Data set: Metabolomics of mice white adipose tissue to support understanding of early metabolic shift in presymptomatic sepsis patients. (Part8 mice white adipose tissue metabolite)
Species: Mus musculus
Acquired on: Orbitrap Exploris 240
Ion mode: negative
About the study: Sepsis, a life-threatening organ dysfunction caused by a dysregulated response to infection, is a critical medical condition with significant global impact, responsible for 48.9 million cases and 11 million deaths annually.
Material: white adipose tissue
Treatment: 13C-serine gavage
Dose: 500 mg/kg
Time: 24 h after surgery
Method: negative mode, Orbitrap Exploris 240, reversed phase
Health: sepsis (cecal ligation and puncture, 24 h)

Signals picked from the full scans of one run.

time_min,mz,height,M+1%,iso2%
6.60,602.285,5.4e4,79,-
6.60,371.041,5.0e4,-,-
6.61,414.186,3.7e5,14,-
6.61,586.268,3.2e5,-,-
6.61,343.096,3.0e5,-,-
6.61,311.159,2.1e5,-,-
6.61,578.357,2.1e5,-,-
6.61,530.356,1.7e5,-,-
6.61,763.891,1.6e5,103,-
6.61,333.068,1.5e5,-,-
6.61,336.170,1.4e5,-,-
6.61,384.099,1.3e5,-,-
6.61,392.218,9.3e4,-,-
6.61,411.084,9.1e4,-,-
6.61,342.088,8.8e4,-,-
6.61,386.099,8.7e4,-,-
6.61,345.096,8.6e4,-,-
6.61,363.189,8.4e4,-,-
6.61,369.044,8.3e4,-,-
6.61,428.251,7.9e4,-,-
6.61,379.146,7.7e4,-,-
6.61,244.169,7.5e4,-,-
6.61,335.065,6.6e4,-,-
6.61,380.196,5.6e4,-,-
6.61,458.211,5.2e4,-,-
6.62,391.199,2.5e5,20,-
6.62,616.313,2.2e5,-,-
6.62,360.196,2.1e5,-,-
6.62,366.146,1.6e5,-,-
6.62,380.183,1.3e5,25,-
6.62,400.170,1.1e5,-,-
6.62,370.154,1.1e5,-,-
6.62,580.230,9.2e4,-,-
6.62,476.252,9.1e4,-,-
6.62,448.170,7.6e4,-,-
6.62,517.768,5.6e4,-,-
6.62,644.308,5.3e4,-,-
6.63,399.273,2.8e5,-,-
6.63,387.225,1.7e5,16,-
6.63,417.236,1.4e5,-,-
6.63,378.203,1.3e5,-,-
6.63,500.273,9.7e4,-,-
6.63,314.209,8.6e4,-,-
6.63,360.214,7.4e4,-,-
6.63,185.082,7.3e4,-,-
6.63,346.180,7.2e4,-,-
6.63,348.193,7.0e4,-,-
6.63,519.208,6.8e4,-,-
6.63,518.267,6.8e4,-,-
6.63,380.230,5.9e4,-,-
6.63,441.191,5.6e4,-,-
6.64,705.408,1.8e5,26,-
6.64,373.123,1.3e5,-,-
6.64,715.436,9.7e4,-,-
6.64,783.424,8.3e4,-,-
6.64,501.218,7.7e4,-,-
6.64,375.171,6.4e4,-,-
6.64,229.119,5.9e4,-,-
6.65,407.207,2.6e5,17,26
6.65,471.208,1.6e5,-,-
6.65,513.341,1.4e5,-,-
6.65,563.283,1.1e5,-,-
6.65,421.209,1.0e5,-,-
6.65,489.124,8.8e4,-,-
6.65,459.247,8.4e4,-,-
6.65,472.278,8.3e4,-,-
6.65,421.137,7.6e4,-,-
6.65,446.158,7.6e4,-,-
6.65,377.183,7.3e4,-,-
6.65,474.171,7.1e4,-,-
6.65,643.811,6.6e4,-,-
6.65,446.208,6.6e4,-,-
6.65,360.178,6.3e4,-,-
6.65,368.141,6.2e4,-,-
6.65,447.192,5.9e4,-,-
6.65,393.190,5.0e4,-,-
6.66,430.181,1.9e5,-,-
6.66,434.226,1.7e5,-,-
6.66,406.198,1.4e5,-,-
6.66,159.066,1.4e5,-,-
6.66,440.202,1.3e5,-,-
6.66,799.433,1.1e5,40,-
6.66,545.276,1.1e5,-,-
6.66,515.234,5.0e4,-,-
6.67,429.236,2.7e5,21,-
6.67,328.224,2.1e5,-,-
6.67,241.119,2.0e5,-,-
6.67,873.939,1.8e5,90,-
6.67,320.162,1.2e5,-,-
6.67,695.863,9.8e4,-,-
6.67,435.226,9.1e4,-,-
6.67,326.172,8.2e4,-,-
6.67,443.251,7.6e4,-,-
6.69,211.018,1.9e5,-,-
6.69,408.178,1.4e5,25,-
6.69,571.311,9.9e4,-,-
6.69,615.409,8.7e4,-,-
6.69,370.033,6.3e4,-,-
6.69,445.231,5.9e4,-,-
6.70,487.198,3.6e5,-,-
6.70,343.096,2.2e5,-,-
6.70,357.164,2.1e5,-,-
6.70,586.268,1.9e5,-,-
6.70,394.199,1.7e5,-,-
6.70,311.159,1.1e5,-,-
6.70,333.068,1.1e5,-,-
6.70,709.911,1.1e5,90,-
6.70,173.082,9.9e4,-,-
6.70,741.416,8.8e4,-,-
6.70,342.088,8.7e4,-,-
6.70,368.036,8.2e4,-,-
6.70,345.096,8.1e4,-,-
6.70,386.099,7.0e4,-,-
6.70,384.099,6.5e4,-,-
6.70,369.044,6.0e4,-,-
6.70,659.330,5.5e4,72,-
6.70,613.282,4.9e4,-,-
6.71,444.197,2.6e5,-,-
6.71,334.123,1.8e5,-,-
6.71,791.907,1.8e5,78,-
6.71,261.124,1.5e5,-,-
6.71,440.035,1.2e5,-,-
6.71,513.304,9.0e4,-,-
6.71,485.274,8.0e4,-,-
6.71,478.181,7.5e4,-,-
6.71,487.109,7.2e4,-,-
6.71,444.161,6.7e4,-,-
6.71,535.266,6.4e4,-,-
6.72,273.146,3.2e5,-,-
6.72,355.110,6.1e4,-,-
6.72,521.335,5.8e4,-,-
6.72,577.300,5.7e4,-,-
6.73,392.183,1.9e5,-,-
6.73,415.220,1.9e5,20,-
6.73,332.165,1.3e5,-,-
6.73,431.194,6.3e4,-,-
6.73,440.252,5.5e4,-,-
6.73,655.380,5.3e4,-,-
6.74,341.935,3.8e5,18,11
6.74,121.029,2.7e5,-,-
6.74,357.011,1.7e5,17,-
6.74,331.907,1.5e5,19,37
6.74,278.995,1.4e5,-,-
6.74,529.213,1.2e5,-,-
6.74,226.007,1.1e5,-,-
6.74,260.096,1.0e5,-,-
6.74,227.005,9.4e4,-,-
6.74,405.251,8.8e4,-,-
6.74,243.018,8.1e4,-,-
6.74,518.335,7.5e4,-,-
6.74,131.071,7.4e4,-,-
6.74,187.098,6.8e4,-,-
6.74,289.024,5.6e4,-,-
6.74,797.415,5.4e4,-,-
6.75,487.161,2.8e5,-,-
6.75,259.130,1.7e5,-,-
6.75,565.177,1.4e5,-,-
6.75,451.183,1.3e5,-,-
6.75,403.200,1.2e5,-,-
6.75,464.165,1.1e5,-,-
6.75,401.241,1.1e5,-,-
6.75,492.197,1.0e5,-,-
6.75,646.847,9.9e4,67,-
6.75,497.189,9.8e4,-,-
6.75,448.170,9.6e4,-,-
6.75,514.180,9.6e4,-,-
6.75,275.106,7.5e4,-,-
6.75,489.157,7.3e4,-,-
6.75,384.250,7.1e4,-,-
6.75,881.409,6.9e4,101,-
6.75,158.082,6.7e4,-,-
6.75,486.258,6.1e4,-,-
6.76,625.277,3.6e5,32,32
6.76,243.135,3.5e5,-,-
6.76,703.292,3.0e5,38,-
6.76,652.295,2.6e5,28,-
6.76,207.012,1.7e5,-,-
6.76,516.268,1.0e5,-,-
6.76,635.302,9.6e4,-,-
6.76,374.222,8.0e4,-,-
6.76,414.181,7.9e4,-,-
6.76,452.238,7.9e4,-,-
6.76,389.186,7.5e4,-,-
6.76,641.313,7.0e4,-,-
6.76,424.209,6.2e4,-,-
6.76,582.305,6.1e4,-,-
6.76,563.298,5.8e4,-,-
6.76,490.184,5.8e4,-,-
6.76,517.194,5.7e4,-,-
6.76,627.336,5.0e4,63,-
6.77,412.050,3.2e5,-,-
6.77,521.182,2.2e5,33,-
6.77,391.149,2.2e5,-,-
6.77,377.080,1.8e5,-,-
6.77,634.321,1.4e5,-,-
6.77,345.143,1.1e5,-,-
6.77,378.167,1.0e5,-,-
6.77,386.230,9.0e4,-,-
6.77,574.094,8.8e4,-,-
6.77,421.209,8.6e4,-,-
